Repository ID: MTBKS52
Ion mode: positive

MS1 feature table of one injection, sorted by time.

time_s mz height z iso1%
957 647.612 1.8e1 - -
957 657.616 1.5e1 - -
957 671.613 1.4e1 - -
957 101.515 1.3e1 - -
957 677.687 1.3e1 - -
957 794.731 9.1e0 - -
957 549.521 2.2e1 - -
957 642.601 2.1e1 - -
957 142.996 2.0e1 - -
957 927.243 1.4e1 - -
957 671.631 1.1e1 - -
958 140.997 3.6e1 - -
958 574.540 3.2e1 - -
958 638.667 3.2e1 - -
958 555.578 1.4e1 - -
958 928.258 1.4e1 - -
958 522.504 3.3e1 - -
958 605.585 3.1e1 - -
958 112.519 3.1e1 - -
958 644.621 3.0e1 - -
958 668.674 1.7e1 - -
958 718.709 9.1e0 - -
958 185.114 6.1e0 - -
959 579.569 3.1e1 - -
959 534.512 2.7e1 - -
959 623.630 1.8e1 - -
959 114.019 1.0e1 - -
959 728.703 1.3e1 - -
959 113.517 6.1e0 - -
959 183.964 5.1e0 - -
960 141.986 3.6e1 - -
960 548.522 3.3e1 - -
960 563.538 2.2e1 - -
960 413.281 2.0e1 - -
960 496.497 1.6e1 - -
960 103.961 1.5e1 - -
960 484.502 1.4e1 - -
960 105.957 8.1e0 - -
960 550.541 3.5e1 - -
960 644.606 2.0e1 - -
960 228.195 8.8e0 - -
961 616.582 2.9e1 - -
961 559.509 1.2e1 - -
961 499.509 8.1e0 - -
961 514.552 1.5e1 - -
961 182.190 1.5e1 - -
961 710.637 1.2e1 - -
962 568.576 3.5e1 - -
962 141.002 3.3e1 - -
962 709.637 6.1e0 - -
962 540.560 3.1e1 - -
962 593.582 2.4e1 - -
962 149.027 1.3e1 - -
962 709.683 1.2e1 - -
963 520.500 2.3e1 - -
963 732.718 1.2e1 - -
963 494.499 1.1e1 - -
963 799.674 9.1e0 - -
963 538.543 3.6e1 - -
963 646.636 3.5e1 - -
963 577.571 2.3e1 - -
963 658.635 1.9e1 - -
963 100.960 9.1e0 - -
964 182.969 3.5e1 - -
964 621.610 2.8e1 - -
965 146.986 3.7e1 - -
965 141.980 3.4e1 - -
965 413.271 2.1e1 - -
965 569.599 1.8e1 - -
965 628.561 1.7e1 - -
965 284.921 1.6e1 - -
965 136.027 1.3e1 - -
965 384.356 1.2e1 - -
965 562.539 3.4e1 - -
965 624.649 3.1e1 - -
965 642.603 2.2e1 - -
965 688.660 2.0e1 - -
965 655.613 1.7e1 - -
966 579.571 2.6e1 - -
966 587.531 1.7e1 - -
966 140.965 8.3e0 - -
966 632.622 3.6e1 - -
966 602.579 3.3e1 - -
966 524.520 3.2e1 - -
966 650.665 3.0e1 - -
966 560.525 2.7e1 - -
966 641.595 1.3e1 - -
966 101.010 1.0e1 - -
967 618.601 3.7e1 - -
967 639.552 1.1e1 - -
967 737.698 6.1e0 - -
967 607.593 2.6e1 - -
967 559.524 1.1e1 - -
968 596.612 3.5e1 1 46
968 648.643 3.4e1 - -
968 619.612 2.6e1 - -
968 145.961 2.4e1 - -
968 273.172 2.2e1 - -
968 664.678 2.0e1 - -
968 564.552 3.5e1 - -
968 577.553 2.8e1 - -
968 565.553 2.7e1 - -
968 649.662 2.1e1 - -
968 715.210 1.8e1 - -
968 556.564 1.6e1 - -
968 716.195 7.1e0 - -
969 579.560 3.4e1 - -
969 182.962 3.2e1 - -
969 526.523 2.6e1 - -
969 631.583 1.9e1 - -
969 609.617 1.8e1 - -
969 702.700 1.4e1 1 64
969 591.563 2.7e1 - -
969 658.616 2.5e1 - -
969 522.503 2.2e1 - -
969 510.504 1.9e1 - -
969 245.888 1.9e1 - -
969 687.652 1.4e1 - -
969 112.087 1.1e1 - -
969 115.960 8.1e0 - -
969 504.444 7.1e0 - -
970 537.510 1.4e1 - -
970 927.248 1.4e1 1 86
970 290.215 1.3e1 - -
970 319.305 3.5e1 - -
970 642.611 3.0e1 - -
970 630.602 2.8e1 - -
970 623.606 2.5e1 - -
970 707.484 7.1e0 - -
970 485.353 6.1e0 - -
971 599.532 1.6e1 - -
971 352.320 6.1e0 - -
971 644.606 2.8e1 - -
971 655.575 1.2e1 - -
971 105.958 1.0e1 - -
972 548.525 2.9e1 - -
972 692.701 1.8e1 - -
972 547.502 1.6e1 - -
972 215.129 1.5e1 - -
972 564.563 3.5e1 - -
972 243.891 3.2e1 - -
972 141.958 1.8e1 - -
972 217.108 1.7e1 - -
972 142.988 1.2e1 - -
973 622.620 3.6e1 - -
973 540.557 2.7e1 - -
973 603.562 2.4e1 - -
973 670.644 1.5e1 - -
973 728.701 1.0e1 - -
973 111.524 2.9e1 - -
973 561.536 1.8e1 - -
973 157.090 1.7e1 - -
973 478.459 7.1e0 - -
974 674.654 2.5e1 - -
974 704.693 2.1e1 - -
974 586.519 1.6e1 - -
974 718.718 1.3e1 - -
974 124.088 1.3e1 - -
974 653.689 1.3e1 - -
974 618.606 3.7e1 - -
974 632.612 3.6e1 - -
974 634.633 3.6e1 - -
974 651.663 2.3e1 - -
974 676.683 2.2e1 - -
974 182.196 2.1e1 - -
974 509.485 1.2e1 - -
974 145.991 9.1e0 - -
975 468.439 1.5e1 - -
975 683.614 1.2e1 - -
975 101.012 7.1e0 - -
975 664.681 2.5e1 - -
975 521.481 1.9e1 - -
975 629.590 1.7e1 - -
975 284.919 1.6e1 - -
975 115.965 1.1e1 - -
975 635.165 8.1e0 - -
976 112.521 1.7e1 - -
976 558.500 1.5e1 - -
976 722.701 1.4e1 - -
976 585.602 1.2e1 - -
976 497.491 1.0e1 - -
976 724.686 8.1e0 - -
976 384.352 8.1e0 - -
976 528.553 1.3e1 - -
976 693.697 1.1e1 - -
977 550.539 3.1e1 - -
977 601.543 2.3e1 - -
977 142.991 9.1e0 - -
977 284.294 8.1e0 - -
977 621.616 2.5e1 - -
977 680.682 1.8e1 - -
977 700.678 1.5e1 - -
977 663.669 1.3e1 - -
977 732.737 1.1e1 - -
978 140.995 2.4e1 - -
978 673.638 1.9e1 - -
978 582.588 3.7e1 - -
978 616.585 3.1e1 - -
978 648.653 3.1e1 - -
978 619.595 2.5e1 - -
978 649.645 1.9e1 - -
978 523.498 1.4e1 - -
978 584.613 1.3e1 - -
979 546.503 2.4e1 - -
979 671.619 2.1e1 - -
979 310.312 1.0e1 - -
979 593.588 3.4e1 - -
979 572.520 2.1e1 - -
979 595.617 1.9e1 - -
979 597.632 1.3e1 - -
979 659.644 1.2e1 - -
979 702.545 7.7e0 - -
980 406.328 2.0e1 - -
980 535.507 1.5e1 - -
980 399.321 1.2e1 - -
980 683.632 1.0e1 - -
980 576.556 3.3e1 - -
980 273.178 2.3e1 - -
980 186.987 1.7e1 - -
980 569.572 1.3e1 - -
980 384.359 1.2e1 - -
980 585.521 1.2e1 - -
981 560.523 1.7e1 - -
981 561.522 1.5e1 - -
981 625.536 1.5e1 - -
981 751.551 1.0e1 - -
981 143.960 3.7e1 - -
981 594.594 3.5e1 - -
981 581.589 2.9e1 - -
981 182.195 2.8e1 - -
981 217.103 1.4e1 - -
981 684.640 1.4e1 - -
981 512.541 1.3e1 - -
981 695.750 7.1e0 - -
982 103.959 3.0e1 - -
982 633.595 2.3e1 - -
982 111.522 2.3e1 - -
982 507.471 1.3e1 - -
982 157.084 1.1e1 - -
982 142.095 8.8e0 - -
982 589.548 1.9e1 - -
982 927.235 1.1e1 - -
982 722.648 8.1e0 - -
982 393.295 8.1e0 - -
982 615.144 6.1e0 - -
983 568.583 3.6e1 - -
983 522.504 2.3e1 - -
983 671.597 1.3e1 - -
983 112.114 7.1e0 - -
983 579.582 1.9e1 - -
983 558.505 1.3e1 - -
983 513.526 7.6e0 - -
984 588.548 2.9e1 - -
984 633.608 2.5e1 - -
984 574.532 2.1e1 - -
984 539.540 1.9e1 - -
984 140.999 1.8e1 - -
984 149.026 1.1e1 - -
984 627.556 1.6e1 - -
984 700.665 1.5e1 - -
984 799.694 1.1e1 - -
984 500.508 9.1e0 - -
985 648.643 3.4e1 - -
985 650.660 3.1e1 - -
985 590.562 2.8e1 - -
985 182.964 2.1e1 - -
985 646.618 3.3e1 - -
985 565.552 3.0e1 - -
985 540.550 2.3e1 - -
985 714.663 1.6e1 - -
985 533.487 1.5e1 - -
985 523.509 1.5e1 - -
985 149.934 1.1e1 - -
985 641.225 6.1e0 - -
986 552.553 3.4e1 - -
986 603.567 2.6e1 - -
986 645.594 2.3e1 - -
986 518.471 1.4e1 - -
986 576.558 3.1e1 - -
986 716.711 2.0e1 - -
986 718.681 1.4e1 - -
986 130.168 6.1e0 - -
987 564.551 3.5e1 - -
987 143.966 3.5e1 - -
987 273.170 2.2e1 - -
987 603.554 2.0e1 - -
987 675.656 1.7e1 - -
987 141.959 1.4e1 - -
987 514.546 9.1e0 - -
987 186.987 2.0e1 - -
987 100.069 6.8e0 - -
988 592.596 3.1e1 - -
988 597.617 1.7e1 - -
988 508.491 1.6e1 - -
988 483.470 6.2e0 - -
989 618.599 3.6e1 - -
989 579.561 3.1e1 - -
989 554.561 2.9e1 - -
989 102.078 1.4e1 - -
990 604.586 3.4e1 - -
990 589.540 2.0e1 - -
990 712.632 8.1e0 - -
990 170.099 1.4e1 - -
991 102.132 3.5e1 - -
991 622.633 3.3e1 - -
991 610.622 2.9e1 - -
991 609.610 2.6e1 - -
991 136.020 1.3e1 - -
991 701.688 1.1e1 - -
991 112.522 1.0e1 - -
991 468.456 5.5e0 - -
991 139.990 2.3e1 - -
991 452.402 8.1e0 - -
991 765.716 4.1e0 - -
992 676.671 2.6e1 - -
992 646.627 2.3e1 - -
992 406.335 2.2e1 - -
992 658.627 2.0e1 - -
992 738.728 1.3e1 - -
992 491.449 6.1e0 - -
992 635.632 2.7e1 - -
992 657.611 1.7e1 - -
992 223.992 1.2e1 - -
992 584.629 1.2e1 - -
992 492.444 1.0e1 - -
993 609.619 2.2e1 - -
993 670.623 2.1e1 - -
993 510.501 2.0e1 - -
993 680.643 2.0e1 - -
993 686.665 1.4e1 - -
993 186.984 1.3e1 - -
993 751.748 7.1e0 - -
993 505.437 5.1e0 - -
993 619.583 2.5e1 - -
993 535.492 2.1e1 - -
993 141.001 1.5e1 - -
993 506.454 1.2e1 - -
994 616.584 2.4e1 - -
994 139.993 2.1e1 - -
994 250.186 1.9e1 - -
994 149.933 1.3e1 - -
994 182.969 1.0e1 - -
994 659.538 7.1e0 - -
994 563.537 2.5e1 - -
994 631.604 2.0e1 - -
994 601.547 1.7e1 - -
994 102.081 1.2e1 - -
994 653.578 9.7e0 - -
995 636.642 3.2e1 - -
995 552.549 3.0e1 - -
995 141.963 1.3e1 - -
995 594.601 3.3e1 - -
995 217.113 2.3e1 - -
995 562.531 2.3e1 - -
995 143.965 2.2e1 - -
995 546.511 2.0e1 - -
995 147.938 1.1e1 - -
995 528.547 1.0e1 - -
996 674.653 2.9e1 - -
996 662.667 2.9e1 - -
996 105.955 1.2e1 - -
996 102.130 3.1e1 - -
996 690.675 2.7e1 - -
996 652.677 2.0e1 - -
996 406.326 1.9e1 - -
996 613.555 1.6e1 - -
996 583.620 1.1e1 - -
996 511.500 1.0e1 - -
996 705.605 7.4e0 - -
997 622.631 3.2e1 - -
997 581.592 2.9e1 - -
997 621.614 2.4e1 - -
997 541.556 8.4e0 - -
997 576.558 2.4e1 - -
997 524.516 2.1e1 - -
997 602.551 2.0e1 - -
997 737.625 9.1e0 - -
997 158.973 7.7e0 - -
998 485.379 1.5e1 - -
998 100.512 1.5e1 - -
998 709.655 9.1e0 - -
998 421.361 4.1e0 - -
999 590.568 3.2e1 - -
999 273.172 3.2e1 - -
999 589.570 1.6e1 - -
999 519.505 8.1e0 - -
999 540.558 2.4e1 - -
999 593.588 2.1e1 - -
999 105.959 1.8e1 - -
999 708.694 1.5e1 - -
999 692.717 1.4e1 - -
999 659.645 1.4e1 - -
999 149.937 1.3e1 - -
999 681.601 1.0e1 - -
1000 656.618 1.7e1 - -
1000 542.568 1.5e1 - -
1000 613.517 1.0e1 - -
1001 182.194 2.7e1 - -
1001 567.563 2.2e1 - -
1001 129.988 1.1e1 - -
